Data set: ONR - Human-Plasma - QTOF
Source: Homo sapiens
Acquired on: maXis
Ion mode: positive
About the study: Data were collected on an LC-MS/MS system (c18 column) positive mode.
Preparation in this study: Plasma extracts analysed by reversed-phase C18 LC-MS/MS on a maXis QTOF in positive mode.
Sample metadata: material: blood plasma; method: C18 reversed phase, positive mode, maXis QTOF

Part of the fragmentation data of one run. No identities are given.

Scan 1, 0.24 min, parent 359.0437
126.9740 [4.8%], 132.0035 [20.8%], 146.0189 [10.0%], 160.0348 [5.6%], 175.0451 [4.8%], 189.0630 [5.7%], 199.9910 [34.2%], 204.0246 [28.6%], 226.0057 [7.8%], 243.0320 [7.2%]
255.0332 [22.8%], 257.0483 [19.0%], 269.0482 [100.0%], 270.0516 [8.1%], 283.0264 [4.3%], 301.0378 [39.7%], 315.0536 [6.0%], 359.0432 [68.2%]

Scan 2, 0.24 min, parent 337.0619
132.0031 [48.7%], 138.0523 [12.4%], 146.0184 [35.7%], 160.0338 [11.6%], 175.0453 [20.6%], 178.0083 [25.7%], 182.0414 [6.1%], 203.0765 [33.1%], 204.0243 [62.2%], 217.0557 [8.9%]
221.0515 [11.7%], 233.0503 [17.3%], 235.0663 [9.9%], 247.0659 [6.4%], 261.0465 [15.8%], 279.0567 [67.5%], 280.0587 [5.8%], 337.0616 [100.0%]

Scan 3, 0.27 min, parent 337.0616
132.0031 [50.2%], 138.0527 [12.9%], 146.0182 [39.7%], 160.0343 [10.1%], 175.0453 [22.9%], 178.0084 [26.5%], 189.0616 [6.8%], 203.0766 [28.5%], 204.0245 [67.9%], 217.0557 [9.4%]
221.0521 [9.4%], 221.0869 [6.6%], 233.0507 [19.6%], 235.0664 [6.3%], 247.0633 [7.6%], 261.0458 [14.4%], 279.0565 [62.8%], 337.0618 [100.0%]

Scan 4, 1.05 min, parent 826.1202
188.0701 [33.2%], 189.0738 [5.2%], 205.0964 [18.3%], 249.0608 [7.6%], 622.0270 [100.0%], 623.0312 [15.3%]

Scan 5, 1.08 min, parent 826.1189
188.0708 [40.2%], 189.0728 [5.8%], 205.0969 [9.6%], 249.0612 [6.7%], 622.0286 [100.0%], 623.0312 [17.9%]

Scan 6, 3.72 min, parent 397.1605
232.1714 [1.2%], 234.1453 [2.1%], 255.1192 [1.1%], 361.1840 [7.2%], 362.1930 [1.1%], 397.1600 [100.0%]

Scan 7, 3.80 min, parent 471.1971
156.0761 [1.2%], 183.0996 [1.6%], 259.1109 [2.5%], 308.1935 [1.6%], 311.0790 [1.2%], 435.2220 [11.6%], 436.2341 [1.7%], 471.1967 [100.0%]

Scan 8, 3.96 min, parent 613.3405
613.3412 [100.0%]

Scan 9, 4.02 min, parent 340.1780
337.6714 [95.2%], 340.1797 [100.0%]

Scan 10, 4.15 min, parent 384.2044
331.2075 [12.5%], 384.2049 [100.0%]

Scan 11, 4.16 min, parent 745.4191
644.0125 [2.8%], 743.4081 [2.5%], 745.4191 [100.0%]

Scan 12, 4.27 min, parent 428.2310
233.0811 [6.8%], 425.2280 [4.7%], 425.7166 [4.5%], 428.2318 [100.0%]
